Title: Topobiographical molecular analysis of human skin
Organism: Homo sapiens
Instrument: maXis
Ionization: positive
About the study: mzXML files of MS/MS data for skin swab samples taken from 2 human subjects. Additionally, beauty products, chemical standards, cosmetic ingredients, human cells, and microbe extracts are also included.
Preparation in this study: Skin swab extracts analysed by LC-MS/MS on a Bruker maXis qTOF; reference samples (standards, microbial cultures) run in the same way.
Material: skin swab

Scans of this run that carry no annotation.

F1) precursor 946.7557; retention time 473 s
mz,intensity
109.1018,42
111.1168,35
117.0871,46
133.0854,63
265.1701,40
309.2764,53
485.2508,94
486.2623,35
929.6777,100
944.6355,39

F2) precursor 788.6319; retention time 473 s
mz,intensity
177.1131,23
221.1336,33
449.3381,40
691.4931,42
692.5046,29
771.5844,100
772.5856,58
773.5813,36
777.4614,26
786.5406,34

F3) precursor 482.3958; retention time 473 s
mz,intensity
133.0853,15
348.7217,26
383.3136,36
463.2726,29
473.8547,100
474.3575,51
474.8628,24
476.3314,55
476.8297,38
480.3861,17

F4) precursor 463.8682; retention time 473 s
mz,intensity
173.1536,15
221.1377,10
243.1794,8
272.1975,11
340.2143,7
383.3113,100
384.3160,30
453.3439,8
455.3257,19
455.8308,9

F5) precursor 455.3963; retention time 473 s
mz,intensity
117.0901,11
121.0680,8
133.0865,10
151.0977,15
173.1531,12
174.1589,10
175.1292,9
361.3307,100
362.3348,20
413.2686,9

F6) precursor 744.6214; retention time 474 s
mz,intensity
133.0859,14
177.1134,13
265.1644,17
313.3134,13
353.2181,9
357.3392,14
503.3058,16
727.5556,100
728.5570,41
729.5620,10

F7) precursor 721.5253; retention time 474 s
mz,intensity
149.1349,100
209.0793,72
211.0907,84
285.1908,88
359.1661,75
642.5122,100
717.5295,84
719.4667,78
719.5265,100
720.0027,81

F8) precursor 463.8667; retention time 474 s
mz,intensity
173.1517,14
188.0990,10
243.1779,12
383.3109,100
384.3164,44
385.3240,10
452.3380,10
454.8257,12
455.3261,12
455.8383,16

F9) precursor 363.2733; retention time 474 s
mz,intensity
105.0322,55
149.0246,100
151.0987,51
159.0023,25
161.0419,25
163.0721,29
164.0822,26
183.1072,26
361.2460,84
361.7445,67

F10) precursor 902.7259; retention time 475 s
mz,intensity
115.1114,42
173.1547,87
231.1975,100
289.2358,45
339.3287,23
347.2819,30
463.2640,25
885.6494,63
886.6628,24
887.6642,64

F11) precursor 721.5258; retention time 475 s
mz,intensity
227.2000,43
309.1950,51
428.2304,52
619.3815,40
642.5306,52
677.4467,48
718.1104,43
719.4587,91
719.4999,42
719.5361,100

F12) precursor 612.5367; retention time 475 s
mz,intensity
133.0858,17
177.1125,8
221.1363,14
313.3112,11
314.3107,9
357.3357,13
371.2244,20
595.4794,100
596.4840,35
597.4866,12

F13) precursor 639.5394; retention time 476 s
mz,intensity
133.0859,100
177.1110,82
221.1373,31
265.1642,24
309.1925,14
313.3085,38
357.3368,50
358.3363,21
415.2548,34
560.4172,22

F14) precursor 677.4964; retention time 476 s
mz,intensity
135.0409,37
330.2047,39
337.1042,52
338.2408,39
365.1342,91
598.4875,49
639.4365,68
674.4730,43
675.4517,63
675.5056,100

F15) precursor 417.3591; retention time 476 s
mz,intensity
107.0847,16
145.0993,28
287.2026,18
353.3187,59
354.3215,16
363.3045,16
381.3163,37
382.3189,27
399.3263,100
400.3287,50

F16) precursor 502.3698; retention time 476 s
mz,intensity
133.0879,4
141.1141,6
195.1222,9
405.3560,100
406.3601,28
422.3832,11
423.3831,3
469.3488,3
499.3594,4
500.3623,5

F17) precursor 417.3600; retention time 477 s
mz,intensity
145.1005,13
245.1533,13
275.2725,13
353.3205,60
354.3222,18
363.3086,15
381.3159,39
382.3182,28
399.3256,100
400.3286,28

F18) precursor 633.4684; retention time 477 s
mz,intensity
146.0074,33
186.1545,31
271.1721,31
305.8620,31
323.1600,64
327.2957,31
342.3559,33
482.3656,33
554.4643,46
631.4690,100

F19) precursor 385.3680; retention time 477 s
mz,intensity
93.0701,19
117.0743,18
118.0862,97
131.0872,24
145.1004,29
173.1324,22
219.2093,35
367.3353,100
368.3367,29
383.2644,26

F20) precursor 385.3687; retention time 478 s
mz,intensity
95.0872,14
118.0858,41
119.0841,18
159.1156,16
161.1337,16
177.1276,25
255.2051,17
367.3358,100
368.3392,26
383.3283,24

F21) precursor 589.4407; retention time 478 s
mz,intensity
133.0871,46
147.0496,42
147.0761,51
177.1133,46
283.1741,100
301.2172,41
302.1668,41
425.3253,42
493.4149,58
511.4290,49

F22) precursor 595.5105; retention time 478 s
mz,intensity
133.0858,86
177.1130,92
265.1669,41
327.1965,47
357.3328,41
371.2308,63
463.3991,45
515.3871,67
551.4507,100
592.4111,49

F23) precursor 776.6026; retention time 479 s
mz,intensity
124.1258,22
133.0935,21
419.2339,20
420.2318,23
429.1554,23
755.5859,27
763.5281,21
767.0316,20
772.6084,51
773.6071,100

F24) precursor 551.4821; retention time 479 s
mz,intensity
133.0865,100
134.0897,10
141.1653,12
155.1771,13
177.1127,48
221.1392,21
313.3109,25
327.2020,50
328.2005,15
507.4239,31

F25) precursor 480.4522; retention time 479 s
mz,intensity
133.0857,18
177.1136,4
221.1370,4
239.1474,32
240.1514,6
313.3086,8
357.3384,4
463.3997,100
464.4032,20
465.4041,10

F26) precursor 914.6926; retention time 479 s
mz,intensity
171.1392,6
227.2052,7
243.1268,6
283.2637,8
311.2949,100
312.2981,34
529.2734,15
897.6015,11
910.6564,7
912.6183,15

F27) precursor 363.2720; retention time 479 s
mz,intensity
98.9831,25
133.0853,17
149.0233,100
163.0744,32
164.0782,23
215.1834,17
306.0568,16
321.1848,22
341.1909,19
361.1926,16

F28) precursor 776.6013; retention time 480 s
mz,intensity
107.0853,53
193.0972,49
255.1289,53
300.0485,49
301.2137,49
339.2180,49
383.2404,62
760.5533,55
772.6072,100
773.6077,72

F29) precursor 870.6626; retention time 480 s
mz,intensity
309.2718,7
311.2938,100
312.2966,19
529.2804,14
530.2752,6
853.5823,7
855.5903,6
868.0504,10
868.5114,6
869.0731,9

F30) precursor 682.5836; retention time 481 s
mz,intensity
95.0821,9
133.0841,18
221.1372,14
337.1050,10
339.3195,11
383.3575,8
415.2547,10
603.4422,12
665.5190,100
666.5233,40

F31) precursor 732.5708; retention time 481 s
mz,intensity
117.0928,80
161.0924,71
173.1521,51
175.1298,54
227.1239,87
263.1359,52
385.2250,100
697.4769,48
728.5773,51
729.5770,62

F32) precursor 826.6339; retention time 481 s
mz,intensity
215.1245,10
258.1514,10
282.1905,11
311.2954,100
312.2993,22
397.3285,13
496.2668,10
809.5617,43
810.5711,15
811.5728,12

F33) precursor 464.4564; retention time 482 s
mz,intensity
133.0852,88
177.1122,30
195.1250,33
196.1203,16
226.2589,14
239.1494,58
375.3494,15
419.3726,100
420.3802,31
449.3833,16

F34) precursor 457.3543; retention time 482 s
mz,intensity
155.1031,71
198.1440,100
203.1568,73
203.1823,73
239.1626,94
257.2259,73
277.1435,88
322.2296,88
351.1483,65
442.2896,65

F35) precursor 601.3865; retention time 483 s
mz,intensity
105.0663,11
135.0440,63
161.0959,100
162.1001,25
205.0029,9
227.2023,11
269.1101,9
295.1684,39
296.1684,12
599.4442,11

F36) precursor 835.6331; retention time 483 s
mz,intensity
133.0851,45
177.1132,45
213.1118,38
227.1959,41
397.3319,55
683.3934,38
832.5448,100
832.5963,37
833.5024,41
833.5643,46

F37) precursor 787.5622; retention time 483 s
mz,intensity
227.1989,43
375.3474,52
397.3260,47
398.3291,54
413.3050,100
414.3016,33
691.4925,48
783.5654,37
784.5272,35
784.5688,33

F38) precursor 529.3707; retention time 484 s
mz,intensity
133.0864,27
177.1106,8
211.2480,6
239.1486,25
253.1406,7
299.2934,11
449.3828,100
450.3842,39
451.3871,10
527.3712,6

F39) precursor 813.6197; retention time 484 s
mz,intensity
133.0866,100
159.1084,20
166.0930,20
177.1115,54
204.1526,19
254.1452,22
310.2865,22
311.2981,27
353.3042,20
812.0546,22

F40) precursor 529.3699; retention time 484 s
mz,intensity
133.0861,14
151.0933,6
177.1101,13
221.1369,6
239.1485,25
299.2931,9
405.3550,8
449.3831,100
450.3877,31
451.3922,8

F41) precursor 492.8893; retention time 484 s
mz,intensity
173.1545,53
231.1934,37
243.1778,31
272.1970,31
481.8713,100
482.3751,80
484.3493,85
484.8508,33
490.3864,49
490.8855,60

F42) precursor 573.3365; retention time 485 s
mz,intensity
142.9380,78
227.1269,33
229.2051,33
283.1779,35
304.2784,33
383.3115,58
494.4433,100
495.4475,54
571.3223,39
571.4032,58

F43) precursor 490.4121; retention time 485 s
mz,intensity
115.1114,18
173.1541,44
214.1569,20
231.1951,23
269.7202,18
481.8730,100
482.3736,46
482.8751,21
484.3488,35
484.8499,36

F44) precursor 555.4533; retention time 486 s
mz,intensity
129.0932,13
471.3665,28
472.3698,100
473.3722,27
528.3660,12
535.4434,13
536.4391,13
536.6470,10
552.4650,14
553.4118,11

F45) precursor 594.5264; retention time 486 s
mz,intensity
133.0841,21
177.1124,33
327.2032,24
383.3499,20
471.3654,60
472.3680,22
515.3928,77
516.3967,21
577.4640,100
578.4740,40

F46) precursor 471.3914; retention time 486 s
mz,intensity
115.0792,27
117.0914,61
173.1534,29
175.0200,23
175.1318,100
211.1514,22
233.1765,28
277.1534,31
468.3499,24
469.3494,42

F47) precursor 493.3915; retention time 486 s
mz,intensity
115.1107,27
117.0893,37
173.1541,97
481.8719,100
482.3757,79
482.8766,30
484.3482,93
484.8495,62
485.3510,33
490.3828,41

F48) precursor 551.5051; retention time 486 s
mz,intensity
133.0852,12
177.1119,6
283.1746,23
284.1782,6
339.3218,9
471.3658,100
472.3707,35
473.3715,9
533.4413,92
534.4454,31

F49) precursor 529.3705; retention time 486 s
mz,intensity
133.0859,23
239.1495,49
240.1514,10
283.1742,6
313.2789,6
449.3849,100
449.4362,6
450.3892,17
451.3857,6
529.3685,7

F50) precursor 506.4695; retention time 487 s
mz,intensity
133.0844,18
177.1116,16
221.1392,6
239.1479,30
339.3272,4
383.3513,6
489.4140,100
490.4186,37
491.4189,9
493.4056,4

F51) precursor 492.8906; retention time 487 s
mz,intensity
117.0902,24
173.1541,68
214.1556,23
269.7215,28
272.1952,57
481.8728,87
482.3712,45
484.3506,100
484.8506,70
485.3547,36

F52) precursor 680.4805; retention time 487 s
mz,intensity
337.1035,36
365.1382,100
424.2472,35
598.4957,35
603.4422,70
661.4622,30
665.5135,50
666.5234,33
677.3578,37
677.4215,41

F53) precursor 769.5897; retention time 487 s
mz,intensity
133.0855,82
221.1336,86
309.2745,70
311.2899,100
312.2923,96
703.4473,64
712.7125,64
766.5373,60
767.5125,78
768.0465,70

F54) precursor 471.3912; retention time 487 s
mz,intensity
115.1099,96
117.0894,85
163.0742,51
175.1321,100
176.1370,69
191.1432,45
233.1731,58
291.2119,45
313.2693,58
404.0591,47

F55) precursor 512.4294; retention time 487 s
mz,intensity
105.0357,34
133.0911,43
167.1823,30
177.1110,56
297.2206,30
299.2945,47
480.3660,31
493.4138,100
494.4097,80
499.9627,31

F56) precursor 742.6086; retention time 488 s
mz,intensity
115.1114,6
173.1518,5
298.7334,6
311.2949,100
312.2977,25
399.2284,4
647.4705,12
725.5406,19
726.5432,8
740.5540,4

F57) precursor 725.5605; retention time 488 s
mz,intensity
124.0786,34
133.0865,100
177.1129,85
221.1358,42
311.2946,42
333.1954,25
365.1351,36
647.4681,48
682.4837,38
722.3254,30

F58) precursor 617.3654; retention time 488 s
mz,intensity
142.9377,62
195.0580,34
213.1137,28
227.1984,27
239.0882,37
469.3445,32
497.3835,95
537.3669,49
538.4674,100
563.9045,33

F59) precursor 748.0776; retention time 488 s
mz,intensity
109.0985,52
133.0854,70
144.0751,54
227.1989,57
312.2981,69
647.4719,99
648.4689,86
745.5216,78
746.0341,61
746.5057,100

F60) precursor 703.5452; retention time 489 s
mz,intensity
117.0897,31
133.0854,100
155.1002,37
177.1123,58
311.2935,48
312.2976,77
313.2973,34
603.4480,34
700.5481,57
701.4614,62
